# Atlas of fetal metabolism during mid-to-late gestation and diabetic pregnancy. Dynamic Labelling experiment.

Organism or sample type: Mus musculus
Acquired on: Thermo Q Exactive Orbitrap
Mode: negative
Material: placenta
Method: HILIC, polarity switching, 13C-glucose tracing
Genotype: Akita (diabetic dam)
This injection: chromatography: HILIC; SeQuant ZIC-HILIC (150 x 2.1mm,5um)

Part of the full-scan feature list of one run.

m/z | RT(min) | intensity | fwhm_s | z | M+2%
138.0384 | 5.33 | 3.2e4 | 13 | - | -
256.8690 | 5.33 | 3.2e4 | 29 | - | -
561.6760 | 5.33 | 3.1e4 | 29 | - | -
124.0502 | 5.33 | 2.9e4 | 97 | - | -
146.0345 | 5.33 | 2.7e4 | 72 | - | -
121.0393 | 5.33 | 2.6e4 | 136 | - | -
574.6833 | 5.33 | 2.5e4 | 23 | - | -
177.0768 | 5.33 | 2.3e4 | 33 | - | -
255.0875 | 5.33 | 2.2e4 | 26 | - | -
133.0392 | 5.33 | 2.2e4 | 88 | - | -
146.0709 | 5.33 | 2.1e4 | 114 | - | -
198.0770 | 5.33 | 2.1e4 | 44 | - | -
97.0393 | 5.33 | 2.0e4 | 38 | - | -
183.0398 | 5.33 | 1.9e4 | 13 | - | -
123.0185 | 5.33 | 1.9e4 | 53 | - | -
196.9047 | 5.33 | 1.8e4 | 29 | - | -
138.0658 | 5.33 | 1.7e4 | 30 | - | -
370.8036 | 5.33 | 1.7e4 | 20 | - | -
119.0236 | 5.33 | 1.6e4 | 39 | - | -
125.0957 | 5.33 | 1.4e4 | 33 | - | -
512.6831 | 5.38 | 1.9e5 | 29 | - | -
496.7095 | 5.38 | 1.8e5 | 36 | - | -
219.8809 | 5.38 | 1.0e5 | 45 | - | -
200.9406 | 5.38 | 1.0e5 | 85 | - | -
416.7623 | 5.38 | 9.4e4 | 33 | - | -
514.6811 | 5.38 | 9.3e4 | 29 | - | -
203.9070 | 5.38 | 8.5e4 | 51 | - | -
423.7645 | 5.38 | 7.8e4 | 36 | - | -
498.7076 | 5.38 | 7.5e4 | 36 | - | -
270.8477 | 5.38 | 6.3e4 | 48 | - | -
161.9559 | 5.38 | 6.1e4 | 54 | - | -
269.8791 | 5.38 | 6.0e4 | 42 | - | -
231.0199 | 5.38 | 5.2e4 | 57 | - | -
296.8228 | 5.38 | 4.7e4 | 29 | - | -
458.7540 | 5.38 | 4.2e4 | 33 | - | -
378.7675 | 5.38 | 4.0e4 | 26 | - | -
116.9537 | 5.38 | 4.0e4 | 47 | - | -
325.8453 | 5.38 | 3.9e4 | 33 | - | -
343.8171 | 5.38 | 3.6e4 | 29 | - | -
636.6188 | 5.38 | 3.5e4 | 23 | - | -
495.7046 | 5.38 | 3.4e4 | 23 | - | -
596.6653 | 5.38 | 3.4e4 | 29 | - | -
366.7932 | 5.38 | 3.4e4 | 29 | - | -
441.7362 | 5.38 | 3.3e4 | 26 | - | -
407.7906 | 5.38 | 3.2e4 | 30 | - | -
326.8140 | 5.38 | 3.0e4 | 29 | - | -
284.8480 | 5.38 | 2.8e4 | 29 | - | -
238.8964 | 5.38 | 2.6e4 | 33 | - | -
245.0356 | 5.38 | 2.5e4 | 69 | - | -
441.8768 | 5.38 | 2.5e4 | 33 | - | -
301.8473 | 5.38 | 2.5e4 | 33 | - | -
516.6796 | 5.38 | 2.3e4 | 20 | - | -
577.6498 | 5.38 | 2.3e4 | 20 | - | -
97.9635 | 5.38 | 2.3e4 | 39 | - | -
350.8194 | 5.38 | 1.8e4 | 26 | - | -
305.8230 | 5.38 | 1.8e4 | 23 | - | -
481.7290 | 5.38 | 1.8e4 | 26 | - | -
184.9281 | 5.38 | 1.7e4 | 33 | - | -
734.5773 | 5.38 | 1.7e4 | 17 | - | -
205.1585 | 5.38 | 1.7e4 | 33 | - | -
206.0294 | 5.38 | 1.4e4 | 26 | - | -
360.7959 | 5.44 | 1.6e5 | 33 | - | -
254.8706 | 5.44 | 1.5e5 | 33 | - | -
298.8604 | 5.44 | 1.5e5 | 33 | - | -
432.7360 | 5.44 | 1.5e5 | 26 | - | -
341.8190 | 5.44 | 1.3e5 | 33 | - | -
338.8138 | 5.44 | 1.3e5 | 33 | - | -
240.8563 | 5.44 | 1.3e5 | 36 | - | -
194.9067 | 5.44 | 1.1e5 | 42 | - | -
474.7278 | 5.44 | 9.6e4 | 29 | - | -
150.0406 | 5.44 | 9.4e4 | 16 | - | -
439.7382 | 5.44 | 8.7e4 | 26 | - | -
258.1812 | 5.44 | 8.0e4 | 19 | - | -
103.0022 | 5.44 | 7.5e4 | 23 | - | -
359.7913 | 5.44 | 7.1e4 | 29 | - | -
552.6755 | 5.44 | 6.9e4 | 29 | - | -
476.7255 | 5.44 | 5.8e4 | 26 | - | -
401.7825 | 5.44 | 5.4e4 | 29 | - | -
133.0126 | 5.44 | 5.4e4 | 26 | - | -
612.6390 | 5.44 | 5.3e4 | 26 | - | -
124.9866 | 5.44 | 5.2e4 | 32 | - | -
163.0233 | 5.44 | 5.0e4 | 19 | - | -
568.6492 | 5.44 | 4.9e4 | 26 | - | -
392.7829 | 5.44 | 4.2e4 | 29 | - | -
266.0098 | 5.44 | 3.9e4 | 72 | - | -
650.5948 | 5.44 | 3.7e4 | 26 | - | -
300.8583 | 5.44 | 3.6e4 | 29 | - | -
438.7696 | 5.44 | 3.5e4 | 33 | - | -
303.9655 | 5.44 | 3.2e4 | 39 | - | -
554.6733 | 5.44 | 3.2e4 | 29 | - | -
536.7270 | 5.44 | 3.2e4 | 26 | - | -
425.7627 | 5.44 | 3.0e4 | 33 | - | -
212.8787 | 5.44 | 2.7e4 | 36 | - | -
359.9316 | 5.44 | 2.7e4 | 33 | - | -
614.6374 | 5.44 | 2.6e4 | 26 | - | -
434.7332 | 5.44 | 2.6e4 | 17 | - | -
310.8373 | 5.44 | 2.5e4 | 29 | - | -
81.9686 | 5.44 | 2.4e4 | 29 | - | -
145.1219 | 5.44 | 2.3e4 | 117 | - | -
772.5329 | 5.44 | 2.3e4 | 23 | - | -
373.7877 | 5.44 | 2.3e4 | 16 | - | -
376.8086 | 5.44 | 2.3e4 | 26 | - | -
652.5925 | 5.44 | 2.3e4 | 17 | - | -
598.6634 | 5.44 | 2.2e4 | 23 | - | -
134.9692 | 5.44 | 2.2e4 | 51 | - | -
162.9522 | 5.44 | 2.0e4 | 29 | - | -
195.9407 | 5.44 | 2.0e4 | 16 | - | -
322.8403 | 5.44 | 1.8e4 | 33 | - | -
210.8807 | 5.49 | 1.2e5 | 36 | - | -
214.1072 | 5.49 | 8.6e4 | 19 | - | -
222.0195 | 5.49 | 8.2e4 | 72 | - | -
98.9471 | 5.49 | 8.0e4 | 36 | - | -
114.0182 | 5.49 | 5.3e4 | 60 | - | -
236.8718 | 5.49 | 5.3e4 | 55 | - | -
116.9541 | 5.49 | 4.7e4 | 58 | - | -
143.0447 | 5.49 | 4.5e4 | 16 | - | -
286.1875 | 5.49 | 4.4e4 | 19 | - | -
348.0854 | 5.49 | 4.0e4 | 19 | - | -
277.0854 | 5.49 | 3.7e4 | 26 | - | -
570.6462 | 5.49 | 3.5e4 | 29 | - | -
141.9532 | 5.49 | 2.7e4 | 33 | - | -
137.0340 | 5.49 | 2.7e4 | 29 | - | -
200.9079 | 5.49 | 1.9e4 | 26 | - | -
202.0472 | 5.55 | 1.8e5 | 16 | - | -
174.0393 | 5.55 | 1.4e5 | 23 | - | -
282.9883 | 5.55 | 1.0e5 | 13 | - | -
258.0141 | 5.55 | 8.7e4 | 13 | - | -
411.8996 | 5.55 | 7.9e4 | 13 | - | -
339.9591 | 5.55 | 7.7e4 | 13 | - | -
119.0488 | 5.55 | 6.4e4 | 16 | - | -
141.9785 | 5.55 | 4.8e4 | 19 | - | -
504.6703 | 5.55 | 4.5e4 | 22 | - | -
194.0669 | 5.55 | 2.5e4 | 13 | - | -
287.0511 | 5.60 | 2.0e5 | 19 | - | -
291.9541 | 5.60 | 1.8e5 | 13 | - | -
296.8159 | 5.60 | 1.4e5 | 22 | - | -
163.0385 | 5.60 | 1.4e5 | 16 | - | -
368.7564 | 5.60 | 1.3e5 | 26 | - | -
448.7040 | 5.60 | 1.3e5 | 16 | - | -
350.7848 | 5.60 | 1.1e5 | 22 | - | -
375.7590 | 5.60 | 9.1e4 | 22 | - | -
164.0372 | 5.60 | 9.0e4 | 10 | - | -
314.7880 | 5.60 | 8.9e4 | 22 | - | -
450.7017 | 5.60 | 8.5e4 | 13 | - | -
293.8139 | 5.60 | 7.2e4 | 22 | - | -
256.0584 | 5.60 | 6.8e4 | 19 | - | -
352.7829 | 5.60 | 6.1e4 | 22 | - | -
506.6658 | 5.60 | 4.5e4 | 22 | - | -
417.1780 | 5.60 | 3.4e4 | 22 | - | -
94.9915 | 5.60 | 3.2e4 | 132 | - | -
258.0552 | 5.60 | 2.8e4 | 16 | - | -
225.0635 | 5.60 | 2.0e4 | 16 | - | -
230.8443 | 5.65 | 2.0e5 | 22 | - | -
384.7247 | 5.65 | 1.7e5 | 16 | - | -
386.7222 | 5.65 | 1.5e5 | 16 | - | -
212.8728 | 5.65 | 1.4e5 | 22 | - | -
272.8369 | 5.65 | 9.4e4 | 22 | - | -
187.1074 | 5.65 | 8.8e4 | 16 | - | -
191.0547 | 5.65 | 8.4e4 | 16 | - | -
260.9424 | 5.65 | 8.3e4 | 16 | - | -
440.6909 | 5.65 | 6.2e4 | 16 | - | -
370.7471 | 5.65 | 5.6e4 | 13 | - | -
214.8701 | 5.65 | 5.6e4 | 19 | - | -
245.1130 | 5.65 | 5.4e4 | 35 | - | -
197.8065 | 5.65 | 5.3e4 | 13 | - | -
388.7196 | 5.65 | 5.0e4 | 16 | - | -
278.8441 | 5.65 | 4.2e4 | 16 | - | -
189.0017 | 5.65 | 4.1e4 | 13 | - | -
115.9296 | 5.65 | 3.2e4 | 13 | - | -
136.8617 | 5.65 | 1.9e4 | 16 | - | -
302.7794 | 5.70 | 2.0e5 | 16 | - | -
320.7453 | 5.70 | 1.8e5 | 13 | - | -
136.9212 | 5.70 | 1.8e5 | 22 | - | -
304.7776 | 5.70 | 1.8e5 | 16 | - | -
246.0561 | 5.70 | 1.7e5 | 13 | - | -
174.8774 | 5.70 | 1.6e5 | 19 | - | -
96.9683 | 5.70 | 1.4e5 | 16 | - | -
115.9473 | 5.70 | 1.2e5 | 16 | - | -
324.7400 | 5.70 | 1.1e5 | 13 | - | -
378.7094 | 5.70 | 1.1e5 | 13 | - | -
196.0637 | 5.70 | 1.0e5 | 13 | - | -
230.8389 | 5.70 | 9.3e4 | 13 | - | -
248.9560 | 5.70 | 8.4e4 | 13 | - | -
376.7116 | 5.70 | 8.1e4 | 13 | - | -
286.8056 | 5.70 | 7.5e4 | 13 | - | -
232.8363 | 5.70 | 7.4e4 | 13 | - | -
460.6542 | 5.70 | 7.2e4 | 13 | - | -
248.0531 | 5.70 | 6.9e4 | 13 | - | -
168.0168 | 5.70 | 6.7e4 | 13 | - | -
156.9063 | 5.70 | 6.6e4 | 16 | - | -
250.8078 | 5.70 | 6.5e4 | 13 | - | -
239.9857 | 5.70 | 6.5e4 | 16 | - | -
172.9843 | 5.70 | 6.3e4 | 16 | - | -
124.0137 | 5.70 | 6.1e4 | 13 | - | -
288.8034 | 5.70 | 6.1e4 | 16 | - | -
149.0440 | 5.70 | 6.0e4 | 13 | - | -
98.9654 | 5.70 | 5.6e4 | 13 | - | -
458.6573 | 5.70 | 5.0e4 | 13 | - | -
306.7752 | 5.70 | 4.4e4 | 13 | - | -
362.7353 | 5.70 | 4.3e4 | 13 | - | -
462.6518 | 5.70 | 4.1e4 | 13 | - | -
444.6819 | 5.70 | 3.9e4 | 13 | - | -
311.7797 | 5.70 | 3.6e4 | 13 | - | -
190.8908 | 5.70 | 3.6e4 | 13 | - | -
173.0810 | 5.70 | 3.5e4 | 38 | - | -
516.6197 | 5.70 | 3.1e4 | 13 | - | -
232.0928 | 5.70 | 2.4e4 | 45 | - | -
176.8753 | 5.70 | 2.2e4 | 13 | - | -
134.8932 | 5.76 | 1.4e5 | 13 | - | -
228.9922 | 5.76 | 1.4e5 | 13 | - | -
210.9816 | 5.76 | 8.9e4 | 22 | - | -
102.0182 | 5.76 | 8.0e4 | 1089 | - | -
132.8663 | 5.76 | 6.8e4 | 29 | - | -
134.8635 | 5.76 | 4.9e4 | 26 | - | -
74.9604 | 5.76 | 3.3e4 | 13 | - | -
144.0552 | 5.76 | 2.1e4 | 16 | - | -
282.9980 | 5.81 | 1.7e5 | 13 | - | -
187.9872 | 5.81 | 1.4e5 | 16 | - | -
320.0390 | 5.81 | 9.5e4 | 19 | - | -
191.0660 | 5.81 | 5.0e4 | 16 | - | -
74.9664 | 5.87 | 8.4e4 | 88 | - | -
144.0651 | 5.87 | 4.5e4 | 25 | - | -
300.8583 | 5.87 | 4.4e4 | 16 | - | -
570.6464 | 5.87 | 4.3e4 | 13 | - | -
238.8964 | 5.87 | 3.5e4 | 13 | - | -
179.9093 | 5.87 | 2.0e4 | 13 | - | -
298.8605 | 5.92 | 2.0e5 | 22 | - | -
141.9721 | 5.92 | 2.0e5 | 113 | - | -
204.9119 | 5.92 | 2.0e5 | 22 | - | -
119.0002 | 5.92 | 1.9e5 | 94 | - | -
254.8706 | 5.92 | 1.8e5 | 19 | - | -
496.7095 | 5.92 | 1.8e5 | 16 | - | -
360.7959 | 5.92 | 1.7e5 | 25 | - | -
278.8508 | 5.92 | 1.7e5 | 16 | - | -
210.8807 | 5.92 | 1.7e5 | 22 | - | -
338.8139 | 5.92 | 1.7e5 | 19 | - | -
97.9824 | 5.92 | 1.6e5 | 82 | - | -
240.8563 | 5.92 | 1.5e5 | 22 | - | -
514.6812 | 5.92 | 1.4e5 | 13 | - | -
474.7276 | 5.92 | 1.4e5 | 16 | - | -
260.8787 | 5.92 | 1.4e5 | 19 | - | -
341.8190 | 5.92 | 1.3e5 | 25 | - | -
219.8809 | 5.92 | 1.3e5 | 22 | - | -
436.7719 | 5.92 | 1.3e5 | 25 | - | -
194.9067 | 5.92 | 1.2e5 | 22 | - | -
342.8240 | 5.92 | 1.1e5 | 16 | - | -
359.7912 | 5.92 | 1.1e5 | 16 | - | -
439.7384 | 5.92 | 1.1e5 | 13 | - | -
416.7622 | 5.92 | 1.1e5 | 16 | - | -
320.8422 | 5.92 | 1.1e5 | 25 | - | -
98.9471 | 5.92 | 9.7e4 | 25 | - | -
423.7646 | 5.92 | 8.6e4 | 13 | - | -
498.7076 | 5.92 | 8.5e4 | 13 | - | -
401.7827 | 5.92 | 8.2e4 | 16 | - | -
270.8477 | 5.92 | 8.1e4 | 25 | - | -
203.9070 | 5.92 | 7.5e4 | 28 | - | -
612.6391 | 5.92 | 7.4e4 | 13 | - | -
218.9127 | 5.92 | 6.9e4 | 22 | - | -
398.7903 | 5.92 | 6.8e4 | 13 | - | -
287.8511 | 5.92 | 6.6e4 | 25 | - | -
476.7258 | 5.92 | 6.6e4 | 13 | - | -
140.9381 | 5.92 | 6.4e4 | 31 | - | -
317.8215 | 5.92 | 6.3e4 | 29 | - | -
552.6758 | 5.92 | 6.3e4 | 13 | - | -
568.6490 | 5.92 | 6.0e4 | 13 | - | -
125.9584 | 5.92 | 5.7e4 | 25 | - | -
296.8228 | 5.92 | 5.2e4 | 19 | - | -
441.7364 | 5.92 | 5.1e4 | 13 | - | -
366.7931 | 5.92 | 5.1e4 | 13 | - | -
392.7827 | 5.92 | 5.1e4 | 13 | - | -
480.7357 | 5.92 | 5.0e4 | 13 | - | -
438.7698 | 5.92 | 5.0e4 | 16 | - | -
378.7678 | 5.92 | 5.0e4 | 16 | - | -
458.7543 | 5.92 | 4.6e4 | 13 | - | -
256.8689 | 5.92 | 4.2e4 | 13 | - | -
137.0342 | 5.92 | 4.1e4 | 31 | - | -
269.8793 | 5.92 | 3.9e4 | 13 | - | -
174.9227 | 5.92 | 3.8e4 | 58 | - | -
343.8172 | 5.92 | 3.7e4 | 13 | - | -
284.8479 | 5.92 | 3.5e4 | 13 | - | -
263.8711 | 5.92 | 3.2e4 | 16 | - | -
258.1810 | 5.92 | 3.0e4 | 13 | - | -
303.9653 | 5.92 | 3.0e4 | 13 | - | -
212.8786 | 5.92 | 3.0e4 | 13 | - | -
147.0661 | 5.92 | 2.9e4 | 94 | - | -
97.9635 | 5.92 | 2.7e4 | 16 | - | -
221.8792 | 5.92 | 2.6e4 | 48 | - | -
326.8139 | 5.92 | 2.4e4 | 13 | - | -
359.9317 | 5.92 | 2.3e4 | 13 | - | -
297.2423 | 5.92 | 2.2e4 | 143 | - | -
260.9048 | 5.92 | 1.8e4 | 13 | - | -
179.9282 | 5.97 | 4.8e4 | 28 | - | -
116.9538 | 5.97 | 4.6e4 | 22 | - | -
305.8228 | 5.97 | 2.3e4 | 13 | - | -
141.0654 | 6.02 | 1.9e5 | 19 | - | -
498.7849 | 6.02 | 9.2e4 | 18 | - | -
258.0278 | 6.02 | 5.6e4 | 16 | - | -
202.0821 | 6.02 | 4.1e4 | 13 | - | -
154.0607 | 6.02 | 3.7e4 | 19 | - | -
88.0025 | 6.02 | 2.6e4 | 12 | - | -
320.0909 | 6.02 | 2.1e4 | 13 | - | -
432.8132 | 6.07 | 1.8e5 | 21 | - | -
476.8031 | 6.07 | 1.5e5 | 18 | - | -
514.7585 | 6.07 | 1.3e5 | 18 | - | -
416.8397 | 6.07 | 1.1e5 | 18 | - | -
209.0289 | 6.07 | 1.1e5 | 18 | - | -
359.8683 | 6.07 | 1.0e5 | 18 | - | -
434.8114 | 6.07 | 7.4e4 | 15 | - | -
332.8574 | 6.07 | 6.8e4 | 12 | - | -
516.7567 | 6.07 | 5.2e4 | 15 | - | -
441.8139 | 6.07 | 5.2e4 | 15 | - | -
206.0293 | 6.07 | 5.1e4 | 21 | - | -
414.8027 | 6.07 | 5.1e4 | 15 | - | -
460.8292 | 6.07 | 5.0e4 | 12 | - | -
478.8011 | 6.07 | 4.8e4 | 15 | - | -
538.8026 | 6.07 | 4.1e4 | 18 | - | -
116.9624 | 6.07 | 4.1e4 | 85 | - | -
218.0771 | 6.07 | 4.0e4 | 12 | - | -
343.8944 | 6.07 | 3.9e4 | 15 | - | -
418.8378 | 6.07 | 3.7e4 | 12 | - | -
440.8453 | 6.07 | 3.5e4 | 12 | - | -
72.9917 | 6.07 | 3.1e4 | 29 | - | -
303.9022 | 6.13 | 1.7e5 | 18 | - | -
97.0256 | 6.13 | 1.6e5 | 18 | - | -
222.9613 | 6.13 | 1.6e5 | 18 | - | -
201.0697 | 6.13 | 1.4e5 | 15 | - | -
516.8339 | 6.13 | 1.3e5 | 12 | - | -
231.0973 | 6.13 | 1.3e5 | 21 | - | -
112.9995 | 6.13 | 1.3e5 | 18 | - | -
438.8473 | 6.13 | 1.2e5 | 18 | - | -
181.9847 | 6.13 | 1.1e5 | 15 | - | -
287.9285 | 6.13 | 1.1e5 | 18 | - | -
440.9226 | 6.13 | 1.0e5 | 12 | - | -
434.8888 | 6.13 | 1.0e5 | 12 | - | -
478.8783 | 6.13 | 9.5e4 | 12 | - | -
416.8785 | 6.13 | 9.0e4 | 12 | - | -
341.8575 | 6.13 | 8.6e4 | 15 | - | -
178.9713 | 6.13 | 8.4e4 | 18 | - | -
340.8891 | 6.13 | 8.4e4 | 15 | - | -
500.8601 | 6.13 | 7.6e4 | 12 | - | -
258.9444 | 6.13 | 7.6e4 | 18 | - | -
599.9518 | 6.13 | 7.4e4 | 12 | - | -
418.9150 | 6.13 | 7.4e4 | 12 | - | -
123.0049 | 6.13 | 7.1e4 | 18 | - | -
362.8713 | 6.13 | 6.9e4 | 15 | - | -
344.8993 | 6.13 | 6.5e4 | 15 | - | -
196.0729 | 6.13 | 5.9e4 | 15 | - | -
234.9672 | 6.13 | 5.3e4 | 12 | - | -
175.0001 | 6.13 | 5.0e4 | 12 | - | -
262.9157 | 6.13 | 4.7e4 | 12 | - | -
358.0300 | 6.13 | 4.2e4 | 12 | - | -
122.0345 | 6.13 | 4.2e4 | 37 | - | -
133.0505 | 6.13 | 4.1e4 | 119 | - | -
305.9002 | 6.13 | 3.9e4 | 12 | - | -
262.9540 | 6.13 | 3.4e4 | 12 | - | -
422.8736 | 6.13 | 3.1e4 | 15 | - | -
181.0469 | 6.18 | 1.9e5 | 15 | - | -
423.2333 | 6.18 | 1.8e5 | 12 | - | -
206.1021 | 6.18 | 1.7e5 | 18 | - | -
402.1156 | 6.18 | 1.7e5 | 12 | - | -
119.0334 | 6.18 | 1.6e5 | 12 | - | -
204.0865 | 6.18 | 1.6e5 | 15 | - | -
185.0054 | 6.18 | 1.5e5 | 15 | - | -
226.9951 | 6.18 | 1.5e5 | 15 | - | -
220.0815 | 6.18 | 1.5e5 | 12 | - | -
507.1576 | 6.18 | 1.4e5 | 12 | - | -
153.0308 | 6.18 | 1.3e5 | 15 | - | -
128.0700 | 6.18 | 1.3e5 | 21 | - | -
523.1889 | 6.18 | 1.3e5 | 12 | - | -
150.0158 | 6.18 | 1.2e5 | 15 | - | -
360.1053 | 6.18 | 1.2e5 | 12 | - | -
194.9456 | 6.18 | 1.2e5 | 18 | - | -
136.0155 | 6.18 | 1.1e5 | 18 | - | -
100.0389 | 6.18 | 1.0e5 | 18 | - | -
542.3270 | 6.18 | 1.0e5 | 12 | - | -
195.0379 | 6.18 | 9.4e4 | 12 | - | -
281.0037 | 6.18 | 9.3e4 | 15 | - | -
278.9668 | 6.18 | 9.2e4 | 12 | - | -
296.9002 | 6.18 | 8.3e4 | 18 | - | -
462.0405 | 6.18 | 7.7e4 | 12 | - | -
155.0101 | 6.18 | 7.5e4 | 12 | - | -
327.1584 | 6.18 | 7.4e4 | 12 | - | -
174.9555 | 6.18 | 7.4e4 | 18 | - | -
361.9439 | 6.18 | 6.3e4 | 12 | - | -
306.0407 | 6.18 | 6.2e4 | 15 | - | -
210.0373 | 6.18 | 5.7e4 | 12 | - | -
302.9337 | 6.18 | 5.5e4 | 12 | - | -
101.0186 | 6.18 | 4.7e4 | 15 | - | -
395.9854 | 6.18 | 4.3e4 | 12 | - | -
141.9533 | 6.18 | 4.2e4 | 25 | - | -
142.0494 | 6.18 | 4.0e4 | 38 | - | -
256.0845 | 6.18 | 3.6e4 | 18 | - | -
279.1551 | 6.23 | 2.0e5 | 12 | - | -
211.0001 | 6.23 | 1.7e5 | 12 | - | -
116.0338 | 6.23 | 1.3e5 | 18 | - | -
220.1179 | 6.23 | 1.2e5 | 21 | - | -
190.0344 | 6.23 | 9.5e4 | 55 | - | -
272.0879 | 6.23 | 9.5e4 | 17 | - | -
310.0768 | 6.28 | 1.3e5 | 11 | - | -
471.0674 | 6.28 | 1.3e5 | 11 | - | -
